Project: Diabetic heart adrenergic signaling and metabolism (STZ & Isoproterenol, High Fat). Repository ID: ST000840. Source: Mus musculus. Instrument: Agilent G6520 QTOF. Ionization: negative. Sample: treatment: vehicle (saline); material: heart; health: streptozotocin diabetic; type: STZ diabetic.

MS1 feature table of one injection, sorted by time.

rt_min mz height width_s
29.08 262.997 1.1e3 45
29.10 777.448 9.5e2 9
29.10 804.522 8.3e2 10
29.11 257.915 1.2e3 41
29.11 821.448 8.4e2 30
29.13 422.217 1.0e3 70
29.13 120.033 8.0e2 136
29.21 479.161 8.8e2 26
29.21 789.967 8.3e2 23
29.23 766.517 1.0e3 28
29.23 828.529 8.7e2 33
29.25 901.550 1.0e3 12
29.26 819.545 1.4e3 39
29.28 793.546 8.4e2 22
29.31 656.557 9.7e2 48
29.33 848.520 3.1e3 137
29.35 824.520 2.7e3 55
29.35 422.214 9.9e2 13
29.36 285.090 8.1e2 13
29.38 259.912 9.3e2 21
29.40 770.480 7.9e2 45
29.41 656.555 1.0e3 24
29.43 247.038 1.1e3 15
29.43 847.476 8.4e2 15
29.45 282.242 1.0e3 63
29.46 1159.963 1.0e3 173
29.46 789.971 8.0e2 13
29.46 785.465 7.9e2 17
29.48 834.528 1.3e3 21
29.48 693.950 8.3e2 45
29.48 991.926 8.1e2 71
29.51 825.524 1.4e3 58
29.54 116.957 1.2e3 93
29.54 289.050 1.1e3 15
29.54 777.515 9.4e2 11
29.56 198.947 1.4e3 92
29.58 275.097 9.1e2 138
29.58 120.032 8.4e2 47
29.58 407.143 8.2e2 36
29.61 389.297 1.4e3 57
29.61 914.556 1.1e3 68
29.61 777.449 9.6e2 9
29.61 828.526 8.3e2 28
29.63 265.136 8.0e2 8
29.64 285.090 1.0e3 11
29.66 866.555 1.8e3 214
29.66 284.257 8.7e2 82
29.68 211.072 1.6e3 74
29.69 913.554 1.8e3 62
29.71 780.472 1.8e3 158
29.71 280.225 1.3e3 31
29.73 850.528 7.8e2 44
29.74 389.295 1.4e3 24
29.74 330.278 8.4e2 52
29.78 794.288 4.0e3 34
29.78 832.262 2.4e3 60
29.78 644.484 1.3e3 119
29.78 330.964 1.0e3 5
29.78 785.462 9.9e2 20
29.78 177.035 9.2e2 42
29.79 329.276 2.6e3 67
29.79 834.542 1.2e3 19
29.81 802.515 1.2e3 90
29.84 795.287 2.3e3 38
29.84 833.261 1.3e3 51
29.84 743.523 8.1e2 8
29.86 430.960 1.0e3 122
29.89 280.228 1.0e3 11
29.91 938.976 1.1e3 139
29.91 247.039 1.0e3 30
29.91 821.444 8.5e2 30
29.91 805.496 8.3e2 55
29.94 768.521 8.3e2 10
29.96 820.446 1.7e3 64
29.96 749.490 8.8e2 20
30.01 227.193 9.2e2 83
30.01 777.451 8.1e2 8
30.08 801.455 8.7e2 40
30.09 765.503 2.6e3 97
30.11 285.087 1.0e3 32
30.11 336.889 9.5e2 61
30.11 670.508 8.9e2 11
30.11 171.096 8.8e2 30
30.11 821.545 8.4e2 39
30.13 847.480 8.6e2 17
30.14 282.242 1.1e3 60
30.14 822.447 8.5e2 46
30.16 791.536 1.9e3 107
30.17 813.525 3.2e3 54
30.17 391.277 8.4e2 21
30.19 316.869 8.4e2 53
30.21 327.222 1.5e3 110
30.21 846.492 1.5e3 43
30.21 289.046 9.4e2 9
30.22 803.518 8.4e2 16
30.22 699.468 8.2e2 8
30.24 784.468 1.2e3 125
30.24 810.488 9.7e2 44
30.24 592.345 9.1e2 90
30.24 804.522 8.3e2 68
